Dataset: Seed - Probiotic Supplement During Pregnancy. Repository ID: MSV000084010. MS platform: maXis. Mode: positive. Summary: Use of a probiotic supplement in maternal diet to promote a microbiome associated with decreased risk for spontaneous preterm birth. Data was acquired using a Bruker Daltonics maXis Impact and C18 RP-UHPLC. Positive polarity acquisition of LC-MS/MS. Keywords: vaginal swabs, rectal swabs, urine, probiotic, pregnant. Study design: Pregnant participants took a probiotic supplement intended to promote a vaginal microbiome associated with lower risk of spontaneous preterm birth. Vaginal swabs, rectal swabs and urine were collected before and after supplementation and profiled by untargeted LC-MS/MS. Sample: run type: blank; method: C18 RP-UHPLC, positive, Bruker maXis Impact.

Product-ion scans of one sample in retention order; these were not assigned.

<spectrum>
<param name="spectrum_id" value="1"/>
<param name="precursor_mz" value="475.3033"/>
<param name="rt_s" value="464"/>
<mz_array>169.017 187.027 141.021 159.032 123.010 215.021 197.013 472.344 170.019 473.350 125.026 225.080 188.031 151.006 197.086 271.085 160.040 142.023 113.023 243.089 215.096 179.001 216.027 99.009 189.036 299.157 173.134</mz_array>
<intensity_array>1.00 0.81 0.77 0.62 0.35 0.24 0.18 0.09 0.08 0.06 0.06 0.06 0.05 0.05 0.05 0.05 0.04 0.04 0.04 0.03 0.03 0.02 0.02 0.02 0.02 0.02 0.02</intensity_array>
</spectrum>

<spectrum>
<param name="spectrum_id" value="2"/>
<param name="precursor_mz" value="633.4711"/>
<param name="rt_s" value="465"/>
<mz_array>633.472 631.434 630.254 631.260 262.118 409.135 261.113 410.143 508.217 509.217 599.260</mz_array>
<intensity_array>1.00 0.33 0.12 0.06 0.04 0.02 0.02 0.02 0.02 0.01 0.01</intensity_array>
</spectrum>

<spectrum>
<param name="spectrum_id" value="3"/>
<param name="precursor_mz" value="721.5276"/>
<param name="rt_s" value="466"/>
<mz_array>721.526 407.192 719.513 719.464 337.114 718.536 718.453 717.960 184.078</mz_array>
<intensity_array>1.00 0.02 0.01 0.01 0.01 0.01 0.01 0.01 0.01</intensity_array>
</spectrum>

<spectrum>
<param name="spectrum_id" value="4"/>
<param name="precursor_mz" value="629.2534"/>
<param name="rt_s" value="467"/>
<mz_array>629.252 261.115 409.135 507.210 410.137 626.354 627.417 626.022 508.216 287.095 189.020 262.122 149.064 626.696 592.409 263.122 163.079 592.891 325.208 626.407 164.084 139.072 243.104 81.072 439.359 315.167 411.151</mz_array>
<intensity_array>1.00 0.41 0.28 0.18 0.07 0.06 0.05 0.04 0.04 0.03 0.03 0.03 0.03 0.02 0.02 0.02 0.02 0.02 0.02 0.02 0.02 0.02 0.02 0.01 0.01 0.01 0.01</intensity_array>
</spectrum>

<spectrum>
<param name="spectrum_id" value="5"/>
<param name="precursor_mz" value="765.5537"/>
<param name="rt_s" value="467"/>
<mz_array>765.553 337.112 763.504 338.117 449.264 355.293 762.563 762.486 761.987 205.113 145.103 227.132</mz_array>
<intensity_array>1.00 0.08 0.03 0.03 0.02 0.02 0.02 0.02 0.01 0.01 0.01 0.01</intensity_array>
</spectrum>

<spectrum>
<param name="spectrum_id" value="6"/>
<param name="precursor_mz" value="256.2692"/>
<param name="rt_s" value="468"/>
<mz_array>256.268 88.078 102.093 116.109 158.156 83.089</mz_array>
<intensity_array>1.00 0.15 0.08 0.04 0.03 0.03</intensity_array>
</spectrum>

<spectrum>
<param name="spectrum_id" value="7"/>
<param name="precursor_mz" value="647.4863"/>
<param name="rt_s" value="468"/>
<mz_array>647.486 337.114 645.468 645.413 626.033 645.363 338.117 121.067 645.722 333.192 133.087</mz_array>
<intensity_array>1.00 0.15 0.04 0.03 0.02 0.01 0.01 0.01 0.01 0.01 0.01</intensity_array>
</spectrum>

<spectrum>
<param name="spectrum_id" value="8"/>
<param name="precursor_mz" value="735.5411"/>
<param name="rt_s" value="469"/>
<mz_array>735.540 733.520 733.476 732.478 733.968 733.757</mz_array>
<intensity_array>1.00 0.05 0.04 0.02 0.02 0.01</intensity_array>
</spectrum>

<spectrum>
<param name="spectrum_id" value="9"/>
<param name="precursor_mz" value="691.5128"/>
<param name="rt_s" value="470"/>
<mz_array>691.513 689.494 689.427 633.457 688.499 689.937 337.111 184.076 510.425 688.429 108.087 670.712 333.205 670.038</mz_array>
<intensity_array>1.00 0.03 0.02 0.02 0.02 0.01 0.01 0.01 0.01 0.01 0.01 0.01 0.01 0.01</intensity_array>
</spectrum>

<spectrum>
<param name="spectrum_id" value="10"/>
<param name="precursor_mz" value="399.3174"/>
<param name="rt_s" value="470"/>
<mz_array>399.317 311.302 135.119 312.302</mz_array>
<intensity_array>1.00 0.26 0.06 0.05</intensity_array>
</spectrum>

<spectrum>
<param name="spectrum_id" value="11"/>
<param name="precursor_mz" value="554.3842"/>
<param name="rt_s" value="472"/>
<mz_array>554.385 551.362 133.090 551.641 551.306 89.062</mz_array>
<intensity_array>1.00 0.02 0.01 0.01 0.01 0.01</intensity_array>
</spectrum>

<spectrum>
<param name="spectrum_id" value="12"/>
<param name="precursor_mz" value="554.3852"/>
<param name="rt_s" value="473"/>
<mz_array>554.385 551.375 551.645 551.874 552.360</mz_array>
<intensity_array>1.00 0.01 0.01 0.01 0.01</intensity_array>
</spectrum>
